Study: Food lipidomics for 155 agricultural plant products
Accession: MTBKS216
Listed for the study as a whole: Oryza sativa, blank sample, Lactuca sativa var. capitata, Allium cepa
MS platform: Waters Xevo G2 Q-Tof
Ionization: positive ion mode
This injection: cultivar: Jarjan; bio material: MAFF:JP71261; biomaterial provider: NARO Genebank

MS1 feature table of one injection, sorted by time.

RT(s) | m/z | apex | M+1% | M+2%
247 | 886.5555 | 6.2e2 | - | -
248 | 792.5376 | 9.5e2 | - | -
248 | 885.5333 | 9.3e2 | - | -
248 | 262.1648 | 7.6e2 | - | -
248 | 209.1193 | 7.4e2 | - | -
248 | 201.1141 | 6.6e2 | - | -
250 | 863.5715 | 7.8e2 | - | -
250 | 213.1509 | 6.4e2 | - | -
251 | 211.1340 | 1.7e3 | - | -
251 | 245.1429 | 1.1e3 | - | -
251 | 241.1452 | 9.2e2 | - | -
251 | 768.5611 | 8.7e2 | - | -
251 | 185.0808 | 6.7e2 | - | -
252 | 215.1338 | 7.1e2 | - | -
253 | 153.0921 | 7.2e2 | - | -
253 | 429.3668 | 7.0e2 | - | -
253 | 117.0948 | 6.4e2 | - | -
253 | 185.1165 | 1.1e3 | - | -
253 | 770.0495 | 1.1e3 | - | -
254 | 151.1007 | 9.6e2 | - | -
254 | 400.3440 | 9.1e2 | - | -
256 | 743.5803 | 1.4e3 | - | -
256 | 416.3682 | 1.2e3 | - | -
256 | 251.1853 | 1.1e3 | - | -
256 | 720.5529 | 1.0e3 | 55 | -
256 | 190.9627 | 1.3e3 | - | -
258 | 444.4094 | 1.5e3 | - | -
258 | 654.5586 | 9.5e2 | - | -
258 | 167.0359 | 7.9e2 | - | -
258 | 318.1835 | 6.6e2 | - | -
260 | 150.0289 | 8.9e2 | - | -
263 | 199.0989 | 8.6e2 | - | -
265 | 167.1085 | 7.8e2 | - | -
265 | 201.1123 | 7.2e2 | - | -
265 | 246.1747 | 6.3e2 | - | -
265 | 187.1005 | 6.1e2 | - | -
267 | 778.5496 | 1.7e3 | - | -
267 | 201.1175 | 1.2e3 | - | -
267 | 213.1108 | 1.0e3 | - | -
267 | 371.3117 | 6.2e2 | - | -
267 | 267.1503 | 6.1e2 | - | -
269 | 197.1189 | 9.4e2 | - | -
269 | 139.0501 | 8.1e2 | - | -
269 | 193.1478 | 7.9e2 | - | -
270 | 761.7408 | 1.1e3 | - | -
270 | 117.0899 | 7.0e2 | - | -
273 | 149.0218 | 1.8e3 | - | -
273 | 409.3848 | 1.0e3 | - | -
274 | 188.9579 | 1.6e3 | - | -
274 | 786.3436 | 7.9e2 | - | -
276 | 787.4772 | 1.6e3 | - | -
276 | 810.5985 | 1.3e3 | - | -
276 | 269.2464 | 7.0e2 | - | -
278 | 654.5692 | 1.3e3 | 36 | -
278 | 123.0827 | 1.0e3 | - | -
279 | 750.5952 | 1.2e3 | - | -
279 | 225.1124 | 6.0e2 | - | -
279 | 399.3271 | 5.9e2 | - | -
281 | 767.5382 | 1.4e3 | - | -
281 | 155.1085 | 9.6e2 | - | -
281 | 274.1706 | 7.1e2 | - | -
281 | 195.1389 | 6.4e2 | - | -
281 | 215.1315 | 5.9e2 | - | -
283 | 255.1590 | 9.7e2 | - | -
283 | 171.1495 | 9.6e2 | - | -
283 | 157.0868 | 9.2e2 | - | -
283 | 179.1061 | 8.3e2 | - | -
283 | 205.0918 | 7.8e2 | - | -
283 | 144.9842 | 7.7e2 | - | -
283 | 127.0759 | 7.4e2 | - | -
283 | 155.1040 | 7.1e2 | - | -
284 | 637.4799 | 1.5e3 | - | -
284 | 779.5700 | 1.0e3 | - | -
284 | 638.4874 | 9.9e2 | - | -
284 | 139.0470 | 6.5e2 | - | -
284 | 653.4419 | 6.4e2 | - | -
285 | 185.1195 | 8.7e2 | - | -
285 | 119.0899 | 8.4e2 | - | -
285 | 213.1151 | 7.7e2 | - | -
286 | 637.4909 | 8.3e2 | - | -
287 | 153.0912 | 9.8e2 | - | -
287 | 244.1559 | 7.6e2 | - | -
288 | 115.0761 | 8.5e2 | - | -
288 | 139.0785 | 8.3e2 | - | -
288 | 211.0983 | 6.9e2 | - | -
288 | 267.1596 | 6.9e2 | - | -
289 | 251.1863 | 1.4e3 | - | -
289 | 744.6486 | 1.3e3 | 41 | -
289 | 559.5006 | 1.2e3 | - | -
289 | 772.6190 | 9.5e2 | - | -
289 | 578.5129 | 8.3e2 | - | -
289 | 589.4235 | 8.3e2 | 28 | -
289 | 151.0961 | 6.7e2 | - | -
289 | 228.1962 | 1.6e3 | - | -
289 | 171.1005 | 9.0e2 | - | -
289 | 560.5182 | 7.6e2 | - | -
289 | 561.4848 | 7.4e2 | 37 | -
289 | 225.1105 | 7.3e2 | - | -
289 | 223.1299 | 6.8e2 | - | -
289 | 139.0508 | 6.1e2 | - | -
290 | 190.9581 | 1.7e3 | - | -
290 | 568.5817 | 8.1e2 | - | -
290 | 267.1446 | 6.8e2 | - | -
290 | 246.1702 | 6.7e2 | - | -
291 | 584.5577 | 1.3e3 | 46 | -
291 | 245.1377 | 1.1e3 | - | -
291 | 193.1460 | 8.9e2 | - | -
291 | 123.0800 | 8.6e2 | - | -
291 | 167.1086 | 8.3e2 | - | -
291 | 395.3706 | 7.7e2 | - | -
291 | 253.1447 | 7.1e2 | - | -
291 | 225.1499 | 6.5e2 | - | -
291 | 187.0973 | 6.3e2 | - | -
291 | 195.0983 | 6.1e2 | - | -
292 | 229.1454 | 9.0e2 | - | -
292 | 195.1236 | 8.6e2 | - | -
292 | 211.0957 | 6.9e2 | - | -
292 | 185.1138 | 6.7e2 | - | -
292 | 209.1174 | 6.4e2 | - | -
292 | 269.1410 | 6.2e2 | - | -
292 | 171.1511 | 1.1e3 | - | -
292 | 338.3425 | 8.3e2 | - | -
292 | 429.3826 | 7.1e2 | - | -
292 | 183.0952 | 6.3e2 | - | -
293 | 205.0867 | 8.0e2 | - | -
293 | 209.1209 | 7.7e2 | - | -
293 | 272.1915 | 6.6e2 | - | -
293 | 171.1378 | 6.0e2 | - | -
293 | 371.3167 | 6.0e2 | - | -
294 | 449.3364 | 8.9e2 | - | -
294 | 288.1823 | 7.7e2 | - | -
295 | 217.1958 | 1.5e3 | - | -
295 | 805.5926 | 9.4e2 | - | -
295 | 255.1645 | 7.7e2 | - | -
296 | 810.5970 | 1.2e3 | - | -
296 | 260.1483 | 1.1e3 | - | -
296 | 262.1672 | 6.7e2 | - | -
297 | 157.0877 | 9.7e2 | - | -
298 | 839.6415 | 1.4e3 | - | -
298 | 239.1327 | 6.7e2 | - | -
300 | 577.4159 | 1.4e3 | - | -
300 | 228.2050 | 9.2e2 | - | -
300 | 207.1600 | 8.7e2 | - | -
300 | 761.6011 | 8.6e2 | - | -
300 | 751.6281 | 8.4e2 | - | -
300 | 229.1954 | 6.2e2 | - | -
301 | 274.1580 | 1.0e3 | - | -
301 | 151.1040 | 6.1e2 | - | -
302 | 649.5469 | 1.4e3 | - | -
303 | 1170.8757 | 1.3e3 | - | -
303 | 444.4044 | 9.9e2 | - | -
305 | 746.5674 | 1.7e3 | - | -
305 | 596.5301 | 1.0e3 | - | -
305 | 255.1593 | 1.0e3 | - | -
305 | 109.1023 | 8.1e2 | - | -
305 | 135.1157 | 6.2e2 | - | -
307 | 191.1780 | 1.6e3 | - | -
307 | 163.1473 | 1.4e3 | - | -
307 | 123.1172 | 1.1e3 | - | -
307 | 300.2795 | 8.6e2 | - | -
307 | 149.1341 | 8.3e2 | - | -
309 | 155.1055 | 1.3e3 | - | -
309 | 171.1499 | 1.2e3 | - | -
309 | 820.6290 | 1.2e3 | - | -
309 | 260.1469 | 1.0e3 | - | -
309 | 271.2341 | 8.1e2 | - | -
309 | 580.5255 | 7.2e2 | - | -
309 | 139.0490 | 6.8e2 | - | -
309 | 227.2034 | 6.2e2 | - | -
311 | 213.1120 | 9.3e2 | - | -
311 | 193.1435 | 9.1e2 | - | -
311 | 205.0896 | 7.2e2 | - | -
311 | 429.3711 | 6.0e2 | - | -
311 | 599.4047 | 1.2e3 | - | -
311 | 213.1440 | 7.6e2 | - | -
311 | 244.1551 | 6.8e2 | - | -
313 | 195.1225 | 7.3e2 | - | -
313 | 201.1086 | 6.9e2 | - | -
314 | 211.1329 | 1.5e3 | - | -
314 | 830.6696 | 9.9e2 | - | -
316 | 591.4430 | 1.3e3 | - | -
316 | 1193.9193 | 9.0e2 | - | -
316 | 197.1168 | 8.0e2 | - | -
318 | 139.1132 | 9.5e2 | - | -
319 | 412.3944 | 5.9e2 | - | -
321 | 675.5101 | 1.3e3 | - | -
321 | 724.5751 | 9.6e2 | - | -
321 | 203.1793 | 8.7e2 | - | -
321 | 207.1605 | 6.4e2 | - | -
323 | 639.4341 | 1.7e3 | - | -
323 | 399.3422 | 1.0e3 | - | -
323 | 371.3115 | 9.4e2 | - | -
323 | 262.1648 | 7.0e2 | - | -
323 | 625.5255 | 6.6e2 | - | -
323 | 787.5830 | 6.1e2 | - | -
324 | 195.0997 | 7.7e2 | - | -
324 | 707.5821 | 6.5e2 | - | -
324 | 141.0942 | 6.4e2 | - | -
324 | 197.1210 | 6.1e2 | - | -
326 | 251.1841 | 1.5e3 | - | -
326 | 157.0885 | 6.4e2 | - | -
326 | 784.5724 | 6.2e2 | - | -
326 | 239.1264 | 6.1e2 | - | -
327 | 190.9582 | 1.6e3 | - | -
327 | 882.6541 | 1.2e3 | - | -
327 | 195.1301 | 6.4e2 | - | -
328 | 171.1030 | 8.0e2 | - | -
328 | 428.3800 | 6.0e2 | - | -
328 | 114.0909 | 6.0e2 | - | -
328 | 760.5765 | 8.4e2 | - | -
328 | 269.2478 | 8.0e2 | - | -
328 | 449.3328 | 7.1e2 | - | -
329 | 179.1091 | 9.8e2 | - | -
329 | 205.0888 | 6.9e2 | - | -
329 | 274.1676 | 6.0e2 | - | -
330 | 255.1594 | 8.0e2 | - | -
330 | 245.1442 | 7.8e2 | - | -
331 | 607.4694 | 1.5e3 | - | -
331 | 239.2010 | 6.8e2 | - | -
331 | 269.1696 | 7.5e2 | - | -
331 | 209.1201 | 6.2e2 | - | -
332 | 121.1233 | 1.7e3 | - | -
332 | 251.1846 | 1.5e3 | - | -
332 | 151.0960 | 8.5e2 | - | -
332 | 253.1792 | 7.3e2 | - | -
332 | 253.1419 | 7.1e2 | - | -
332 | 371.3182 | 6.5e2 | - | -
332 | 245.1351 | 6.4e2 | - | -
333 | 411.3970 | 1.7e3 | - | -
333 | 188.9615 | 1.5e3 | - | -
334 | 552.4946 | 1.6e3 | - | -
334 | 195.1334 | 1.0e3 | - | -
334 | 185.1207 | 7.3e2 | - | -
334 | 262.1591 | 6.8e2 | - | -
335 | 188.9579 | 1.7e3 | - | -
335 | 601.5364 | 1.0e3 | - | -
335 | 399.3410 | 9.7e2 | - | -
335 | 683.6035 | 8.2e2 | - | -
335 | 675.4696 | 8.1e2 | - | -
336 | 728.6314 | 1.6e3 | - | -
336 | 786.5854 | 9.2e2 | - | -
336 | 655.5939 | 7.1e2 | - | -
337 | 229.1435 | 7.5e2 | - | -
337 | 167.1073 | 7.2e2 | - | -
337 | 683.5745 | 6.5e2 | - | -
338 | 848.6561 | 1.4e3 | - | -
338 | 668.6085 | 1.3e3 | - | -
338 | 760.5927 | 1.3e3 | - | -
338 | 309.2280 | 8.0e2 | - | -
338 | 371.3130 | 6.5e2 | - | -
339 | 928.7514 | 1.5e3 | 58 | -
339 | 700.6381 | 1.3e3 | - | -
339 | 157.0860 | 9.8e2 | - | -
340 | 639.4981 | 1.7e3 | - | -
340 | 712.6011 | 1.1e3 | - | -
340 | 710.6055 | 9.5e2 | - | -
340 | 846.7008 | 6.4e2 | - | -
342 | 694.5945 | 1.2e3 | - | -
342 | 755.6544 | 7.1e2 | - | -
343 | 183.1001 | 1.1e3 | - | -
343 | 205.0846 | 8.0e2 | - | -
343 | 628.5597 | 6.8e2 | - | -
343 | 255.1560 | 6.6e2 | - | -
344 | 211.1328 | 1.4e3 | - | -
344 | 449.3396 | 6.4e2 | - | -
345 | 722.6026 | 6.7e2 | - | -
345 | 260.1494 | 9.8e2 | - | -
345 | 760.5810 | 9.1e2 | - | -
347 | 155.1073 | 9.7e2 | - | -
347 | 271.1544 | 8.2e2 | - | -
347 | 129.0895 | 7.6e2 | - | -
347 | 241.1473 | 6.2e2 | - | -
348 | 802.6304 | 6.6e2 | - | -
348 | 285.1689 | 6.1e2 | - | -
348 | 115.0782 | 6.0e2 | - | -
348 | 669.5423 | 8.3e2 | - | -
349 | 795.6062 | 1.1e3 | 59 | -
349 | 195.1243 | 1.0e3 | - | -
349 | 548.5028 | 1.0e3 | 37 | -
349 | 171.1013 | 9.4e2 | - | -
349 | 786.5665 | 8.8e2 | - | -
349 | 428.3851 | 7.1e2 | - | -
350 | 828.6818 | 9.5e2 | - | -
350 | 692.6134 | 9.4e2 | - | -
351 | 193.1448 | 9.4e2 | - | -
351 | 239.1279 | 7.9e2 | - | -
351 | 185.1172 | 7.8e2 | - | -
351 | 295.1843 | 7.7e2 | - | -
351 | 413.2697 | 6.2e2 | - | -
351 | 225.1099 | 8.9e2 | - | -
351 | 255.1597 | 7.7e2 | - | -
351 | 244.1595 | 7.0e2 | - | -
352 | 671.6338 | 9.8e2 | - | -
352 | 904.7534 | 9.3e2 | - | -
352 | 129.1048 | 8.7e2 | - | -
352 | 139.0762 | 7.2e2 | - | -
352 | 167.1094 | 6.7e2 | - | -
352 | 213.1121 | 1.1e3 | - | -
352 | 929.7464 | 7.5e2 | - | -
352 | 399.3480 | 9.0e2 | - | -
352 | 141.0919 | 8.7e2 | - | -
352 | 786.5969 | 6.0e2 | - | -
352 | 251.1875 | 1.6e3 | - | -
352 | 171.1499 | 1.1e3 | - | -
352 | 260.1515 | 8.9e2 | - | -
353 | 151.0972 | 1.2e3 | - | -
353 | 195.1376 | 8.1e2 | - | -
353 | 859.6396 | 7.8e2 | - | -
353 | 167.1062 | 7.7e2 | - | -
353 | 429.2393 | 5.9e2 | - | -
354 | 931.7765 | 8.0e2 | - | -
354 | 207.1610 | 6.1e2 | - | -
354 | 720.5996 | 8.0e2 | - | -
354 | 904.7823 | 7.7e2 | - | -
354 | 688.6320 | 7.4e2 | - | -
354 | 283.1567 | 6.1e2 | - | -
354 | 130.1600 | 6.0e2 | - | -
354 | 444.4005 | 9.0e2 | - | -
355 | 251.1828 | 1.3e3 | - | -
355 | 715.6625 | 9.3e2 | - | -
355 | 714.6464 | 8.2e2 | - | -
355 | 859.6196 | 6.0e2 | - | -
355 | 183.1033 | 1.8e3 | - | -
355 | 420.3168 | 1.2e3 | - | -
355 | 139.0761 | 6.2e2 | - | -
355 | 205.0848 | 8.7e2 | - | -
355 | 904.7519 | 7.8e2 | - | -
355 | 213.1500 | 6.4e2 | - | -
355 | 217.1107 | 5.9e2 | - | -
355 | 211.1374 | 9.9e2 | - | -
355 | 197.1170 | 8.7e2 | - | -
355 | 684.6292 | 8.4e2 | - | -
355 | 209.1165 | 8.0e2 | - | -
355 | 103.1102 | 7.9e2 | - | -
355 | 825.5963 | 7.0e2 | - | -
356 | 111.0812 | 1.2e3 | - | -
356 | 664.5928 | 8.9e2 | - | -
356 | 245.1439 | 8.8e2 | - | -
356 | 262.1656 | 7.9e2 | - | -
356 | 267.1493 | 7.0e2 | - | -
356 | 816.6491 | 6.7e2 | - | -
356 | 215.1624 | 6.4e2 | - | -
356 | 930.7589 | 1.6e3 | - | -
356 | 929.7590 | 1.5e3 | - | -
356 | 199.0993 | 6.8e2 | - | -
356 | 153.0906 | 6.2e2 | - | -
356 | 183.0976 | 1.0e3 | - | -
356 | 420.3101 | 1.0e3 | - | -
356 | 102.0917 | 7.7e2 | - | -
356 | 239.1279 | 6.5e2 | - | -
357 | 185.1147 | 8.1e2 | - | -
357 | 253.1458 | 7.0e2 | - | -
357 | 195.1279 | 6.8e2 | - | -
357 | 211.0993 | 9.0e2 | - | -
357 | 155.1102 | 7.8e2 | - | -
357 | 209.1210 | 6.8e2 | - | -
357 | 217.1060 | 6.7e2 | - | -
357 | 139.0484 | 7.7e2 | - | -
358 | 223.1303 | 7.5e2 | - | -
358 | 115.0749 | 5.9e2 | - | -
358 | 805.6864 | 1.1e3 | - | -
358 | 311.1816 | 7.9e2 | - | -
358 | 201.1110 | 7.4e2 | - | -
358 | 101.0605 | 7.3e2 | - | -
358 | 293.1748 | 5.9e2 | - | -
358 | 244.1577 | 6.3e2 | - | -
358 | 239.1322 | 6.2e2 | - | -
358 | 255.1608 | 9.3e2 | - | -
359 | 157.0879 | 9.1e2 | - | -
359 | 207.1605 | 7.7e2 | - | -
359 | 119.0898 | 6.3e2 | - | -
359 | 129.1032 | 1.4e3 | - | -
359 | 141.0897 | 8.3e2 | - | -
359 | 843.6721 | 1.3e3 | - | -
359 | 209.1175 | 6.5e2 | - | -
359 | 269.1409 | 6.5e2 | - | -
359 | 185.1206 | 6.0e2 | - | -
359 | 183.1020 | 1.6e3 | - | -
359 | 211.1330 | 1.3e3 | - | -
359 | 199.0980 | 1.0e3 | - | -
359 | 740.6307 | 8.0e2 | - | -
359 | 241.1032 | 7.7e2 | - | -
359 | 169.1232 | 7.2e2 | - | -
359 | 225.1074 | 6.5e2 | - | -
359 | 109.0990 | 6.0e2 | - | -
360 | 123.0803 | 8.7e2 | - | -
360 | 928.7364 | 7.7e2 | - | -
360 | 182.1875 | 6.0e2 | - | -
360 | 205.0869 | 1.1e3 | - | -
360 | 167.1037 | 7.5e2 | - | -
360 | 863.6072 | 7.2e2 | - | -
360 | 241.1414 | 6.5e2 | - | -
360 | 187.0954 | 6.4e2 | - | -
360 | 619.5272 | 1.4e3 | - | -
360 | 144.9827 | 9.2e2 | - | -
360 | 171.1025 | 7.5e2 | - | -
360 | 449.3377 | 7.2e2 | - | -
360 | 213.1143 | 7.5e2 | - | -
360 | 137.0981 | 6.7e2 | - | -
360 | 904.7669 | 6.6e2 | - | -
